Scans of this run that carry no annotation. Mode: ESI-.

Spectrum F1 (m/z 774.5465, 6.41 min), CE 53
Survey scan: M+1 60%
78.959 (100), 91.990 (17), 222.080 (10), 468.984 (12), 553.722 (11), 774.552 (35)

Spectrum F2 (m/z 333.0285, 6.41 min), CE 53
91.992 (100), 99.053 (64), 133.031 (93), 195.116 (77), 303.320 (79)

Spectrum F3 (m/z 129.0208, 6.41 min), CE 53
75.104 (100), 84.944 (93), 91.990 (98), 106.075 (89)

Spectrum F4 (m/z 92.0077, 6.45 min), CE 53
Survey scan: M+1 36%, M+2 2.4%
52.500 (88), 59.623 (79), 69.445 (100)

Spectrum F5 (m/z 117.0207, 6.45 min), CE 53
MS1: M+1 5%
68.979 (8), 73.030 (100), 91.991 (10), 117.021 (28)

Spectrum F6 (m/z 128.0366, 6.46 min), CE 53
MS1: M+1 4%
53.409 (12), 55.465 (12), 63.858 (13), 87.390 (13), 95.243 (15), 128.037 (100)

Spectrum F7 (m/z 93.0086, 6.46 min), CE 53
65.015 (63), 86.191 (43), 93.011 (100)

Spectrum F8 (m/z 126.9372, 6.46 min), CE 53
78.940 (19), 82.947 (100), 91.991 (100), 93.127 (19)

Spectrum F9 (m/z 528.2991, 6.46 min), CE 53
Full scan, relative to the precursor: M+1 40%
59.981 (3), 79.081 (4), 79.958 (100), 80.966 (11), 83.010 (4), 87.010 (4), 91.987 (8), 91.993 (20), 106.982 (8), 124.009 (6), 144.835 (4), 257.001 (4), 267.156 (4), 484.559 (4), 487.423 (5), 528.301 (76)

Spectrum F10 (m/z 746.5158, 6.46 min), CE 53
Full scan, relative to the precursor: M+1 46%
78.959 (100), 91.992 (16), 107.146 (7), 111.952 (8), 619.122 (9), 700.727 (8), 746.517 (28)

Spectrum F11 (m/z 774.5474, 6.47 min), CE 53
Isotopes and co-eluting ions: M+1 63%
66.051 (13), 78.959 (89), 91.992 (100), 301.732 (16)

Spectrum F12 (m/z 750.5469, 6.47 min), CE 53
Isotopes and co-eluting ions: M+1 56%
78.959 (100), 91.989 (78), 91.996 (25), 232.080 (16), 402.363 (15), 750.549 (36)

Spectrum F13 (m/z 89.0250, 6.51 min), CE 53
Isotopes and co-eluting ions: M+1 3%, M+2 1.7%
70.084 (2), 71.014 (2), 72.222 (2), 89.025 (100)

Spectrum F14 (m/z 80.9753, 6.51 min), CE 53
53.966 (78), 55.348 (100), 57.180 (85), 59.327 (86), 63.172 (80)

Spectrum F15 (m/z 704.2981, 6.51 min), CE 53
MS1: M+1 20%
73.993 (6), 79.958 (100), 80.966 (12), 91.988 (19), 91.994 (22), 96.093 (6), 109.872 (6), 118.846 (7), 142.949 (6), 180.875 (5), 264.746 (6), 365.089 (7), 499.036 (8), 514.284 (77)

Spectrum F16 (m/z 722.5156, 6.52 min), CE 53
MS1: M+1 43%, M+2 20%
56.896 (8), 78.959 (100), 97.028 (9), 98.923 (10), 361.254 (12), 619.700 (11), 722.519 (34)

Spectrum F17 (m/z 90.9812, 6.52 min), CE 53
52.161 (81), 55.327 (75), 56.619 (83), 57.896 (79), 60.516 (78), 61.358 (100), 67.786 (81), 71.276 (76), 82.399 (85), 82.755 (80)

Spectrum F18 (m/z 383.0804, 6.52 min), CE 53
91.988 (100), 91.994 (91), 137.027 (46), 297.068 (51), 303.123 (70), 304.126 (52), 344.284 (56), 359.891 (54), 371.221 (54)

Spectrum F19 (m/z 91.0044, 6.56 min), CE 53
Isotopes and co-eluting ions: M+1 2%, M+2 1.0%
52.752 (90), 55.873 (75), 67.549 (100), 68.105 (96), 68.665 (91), 69.709 (98), 71.213 (95)

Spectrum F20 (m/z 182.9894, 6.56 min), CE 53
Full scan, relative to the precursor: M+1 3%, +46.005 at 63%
68.996 (100), 112.987 (25)

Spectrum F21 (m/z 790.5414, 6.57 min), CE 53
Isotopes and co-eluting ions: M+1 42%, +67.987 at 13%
78.959 (100), 91.991 (61), 283.266 (14), 428.291 (10), 790.544 (31)

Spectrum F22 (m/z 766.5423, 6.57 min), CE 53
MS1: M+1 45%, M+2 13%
65.896 (6), 69.974 (8), 78.960 (100), 165.097 (7), 241.762 (9), 300.232 (9), 406.097 (8)

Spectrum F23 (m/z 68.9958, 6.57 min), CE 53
51.037 (87), 54.038 (78), 57.991 (87), 60.353 (85), 64.141 (83), 67.009 (100)

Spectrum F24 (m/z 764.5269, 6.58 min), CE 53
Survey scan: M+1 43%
78.959 (100), 91.992 (86), 117.115 (12), 385.218 (15), 406.199 (14), 428.344 (15), 533.074 (15), 626.482 (14), 764.532 (35)

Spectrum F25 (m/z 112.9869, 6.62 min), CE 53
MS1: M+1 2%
68.996 (100), 91.993 (6), 112.987 (3)

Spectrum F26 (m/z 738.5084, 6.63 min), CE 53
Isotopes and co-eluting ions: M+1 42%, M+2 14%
62.945 (6), 62.964 (7), 78.959 (100), 91.988 (32), 91.995 (18), 161.154 (8), 174.798 (9), 204.048 (8), 255.234 (22), 362.269 (8), 735.225 (9), 738.504 (52)

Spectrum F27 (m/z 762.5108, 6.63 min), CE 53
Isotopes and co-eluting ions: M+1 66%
78.959 (100), 141.120 (12), 236.156 (16), 762.517 (53)

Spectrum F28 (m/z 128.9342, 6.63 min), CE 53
50.392 (43), 56.076 (52), 59.165 (44), 84.944 (100), 121.465 (60)

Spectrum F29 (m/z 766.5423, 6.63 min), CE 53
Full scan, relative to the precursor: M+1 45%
63.969 (20), 78.959 (100), 91.989 (96), 91.995 (44), 135.854 (23), 362.846 (23)

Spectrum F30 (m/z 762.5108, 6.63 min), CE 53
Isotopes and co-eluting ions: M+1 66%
78.960 (63), 91.990 (100), 110.004 (18), 118.985 (17), 224.810 (18), 372.780 (22), 514.493 (18)

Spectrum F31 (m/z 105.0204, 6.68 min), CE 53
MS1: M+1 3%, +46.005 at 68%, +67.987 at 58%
59.014 (37), 72.993 (53), 75.009 (36), 91.993 (25), 105.021 (100)

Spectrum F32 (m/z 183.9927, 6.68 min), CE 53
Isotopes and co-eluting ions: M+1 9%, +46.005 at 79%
68.996 (100), 69.999 (56), 73.999 (9), 91.991 (21), 112.987 (12), 113.991 (24)

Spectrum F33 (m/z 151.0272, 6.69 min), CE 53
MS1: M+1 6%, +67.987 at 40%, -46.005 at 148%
66.529 (57), 91.990 (85), 122.336 (69), 151.027 (100)

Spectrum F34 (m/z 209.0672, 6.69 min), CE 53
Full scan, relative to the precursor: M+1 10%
60.552 (23), 91.992 (100), 114.586 (25), 144.095 (26), 158.868 (29)

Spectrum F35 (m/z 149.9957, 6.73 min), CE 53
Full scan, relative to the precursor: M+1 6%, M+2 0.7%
87.999 (14), 91.991 (100), 106.006 (16), 149.996 (18)

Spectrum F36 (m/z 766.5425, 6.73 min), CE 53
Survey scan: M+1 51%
78.959 (66), 88.932 (16), 91.991 (100), 283.264 (16), 409.432 (15), 754.504 (17), 766.549 (32)

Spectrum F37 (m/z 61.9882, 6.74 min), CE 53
61.988 (100)

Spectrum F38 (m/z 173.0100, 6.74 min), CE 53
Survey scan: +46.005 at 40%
61.065 (83), 61.638 (76), 65.343 (68), 68.669 (73), 79.997 (75), 97.319 (83), 116.245 (93), 118.670 (88), 130.322 (100)

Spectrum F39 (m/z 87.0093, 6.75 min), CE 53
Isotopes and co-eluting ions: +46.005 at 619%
55.511 (86), 57.457 (100), 61.147 (96), 64.157 (100), 67.880 (83)

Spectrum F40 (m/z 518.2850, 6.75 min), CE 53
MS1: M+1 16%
61.036 (6), 79.958 (12), 81.954 (81), 81.962 (12), 82.962 (15), 83.958 (8), 91.988 (13), 91.994 (20), 234.072 (8), 484.709 (7), 518.289 (100)

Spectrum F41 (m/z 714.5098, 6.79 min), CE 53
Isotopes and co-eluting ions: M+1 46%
78.959 (96), 91.992 (100), 126.066 (12), 137.179 (13), 169.824 (14), 379.435 (17), 414.031 (14)

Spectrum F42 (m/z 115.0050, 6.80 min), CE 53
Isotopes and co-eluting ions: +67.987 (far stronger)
50.458 (22), 51.581 (23), 52.364 (27), 53.623 (23), 58.650 (26), 73.630 (26), 81.526 (27), 85.207 (32), 87.208 (26), 91.988 (100), 91.995 (78), 95.000 (28)

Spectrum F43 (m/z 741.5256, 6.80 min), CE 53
54.712 (26), 71.127 (23), 76.183 (28), 78.959 (100), 118.095 (28), 151.743 (29)

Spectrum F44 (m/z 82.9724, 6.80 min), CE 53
60.019 (98), 64.764 (95), 67.180 (86), 67.608 (81), 70.595 (92), 71.544 (100)

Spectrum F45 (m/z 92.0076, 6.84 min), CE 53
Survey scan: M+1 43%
51.374 (78), 57.519 (74), 62.621 (92), 80.746 (100)

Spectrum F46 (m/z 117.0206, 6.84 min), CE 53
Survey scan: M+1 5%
67.488 (8), 73.030 (100), 75.634 (10), 99.010 (9), 117.021 (27)

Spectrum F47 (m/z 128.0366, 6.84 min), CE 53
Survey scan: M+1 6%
59.358 (12), 87.887 (14), 106.298 (14), 128.037 (100)

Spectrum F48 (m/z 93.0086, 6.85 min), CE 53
51.588 (74), 55.574 (76), 56.347 (61), 58.405 (60), 60.647 (64), 71.105 (78), 93.010 (100)

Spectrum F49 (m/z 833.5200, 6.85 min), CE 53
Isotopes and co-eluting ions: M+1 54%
62.964 (2), 78.959 (100), 91.991 (3), 96.971 (8), 152.997 (4), 241.013 (3), 255.233 (7), 279.236 (2), 833.527 (14)

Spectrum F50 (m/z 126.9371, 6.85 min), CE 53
67.166 (19), 82.947 (73), 83.868 (18), 91.992 (100)

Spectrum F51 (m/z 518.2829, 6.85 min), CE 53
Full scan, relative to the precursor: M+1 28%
79.958 (18), 80.966 (3), 81.954 (67), 81.962 (9), 82.962 (12), 83.953 (6), 83.958 (7), 91.992 (20), 98.994 (2), 108.978 (8), 110.988 (3), 177.982 (3), 446.779 (3), 518.288 (100)

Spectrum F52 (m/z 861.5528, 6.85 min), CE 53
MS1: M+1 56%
78.959 (100), 90.909 (3), 91.988 (13), 91.995 (7), 96.971 (9), 162.107 (3), 390.992 (4), 413.124 (4)

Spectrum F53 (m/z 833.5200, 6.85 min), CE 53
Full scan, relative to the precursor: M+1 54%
78.959 (100), 91.989 (11), 96.971 (7), 255.233 (6), 256.236 (5), 280.234 (5), 359.006 (4), 376.078 (4)

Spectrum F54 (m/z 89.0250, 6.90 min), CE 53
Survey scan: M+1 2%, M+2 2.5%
53.046 (2), 61.064 (2), 71.014 (3), 87.010 (3), 89.025 (100)

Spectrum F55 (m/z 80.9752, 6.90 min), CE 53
50.932 (100), 54.203 (91), 55.052 (93)

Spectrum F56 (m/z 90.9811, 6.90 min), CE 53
63.461 (77), 65.838 (90), 68.395 (87), 71.191 (88), 87.778 (100)

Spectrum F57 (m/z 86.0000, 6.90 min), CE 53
57.907 (52), 66.901 (46), 68.078 (45), 86.000 (100)

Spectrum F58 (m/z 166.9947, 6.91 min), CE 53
56.448 (13), 60.636 (14), 68.996 (27), 85.729 (12), 91.992 (100), 124.597 (15), 141.526 (13), 145.212 (14), 162.968 (13), 163.409 (16)

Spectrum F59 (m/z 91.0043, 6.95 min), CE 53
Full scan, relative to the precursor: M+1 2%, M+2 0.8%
53.454 (100), 53.619 (74), 68.907 (79), 72.863 (93), 85.569 (90)

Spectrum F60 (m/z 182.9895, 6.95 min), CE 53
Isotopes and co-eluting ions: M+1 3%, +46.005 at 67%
68.996 (100), 112.987 (23)

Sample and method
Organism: Mus musculus
Instrument: Thermo Q Exactive Orbitrap
Time: 4 h after injection
Material: duodenum intestinal content
Treatment: vehicle (saline)
Run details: chromatography: HILIC; Merck SeQuant ZIC-HILIC (150 x 2.1 mm, 5 µm); treatment group: Vehicle; sample source: Intestinal content
Study: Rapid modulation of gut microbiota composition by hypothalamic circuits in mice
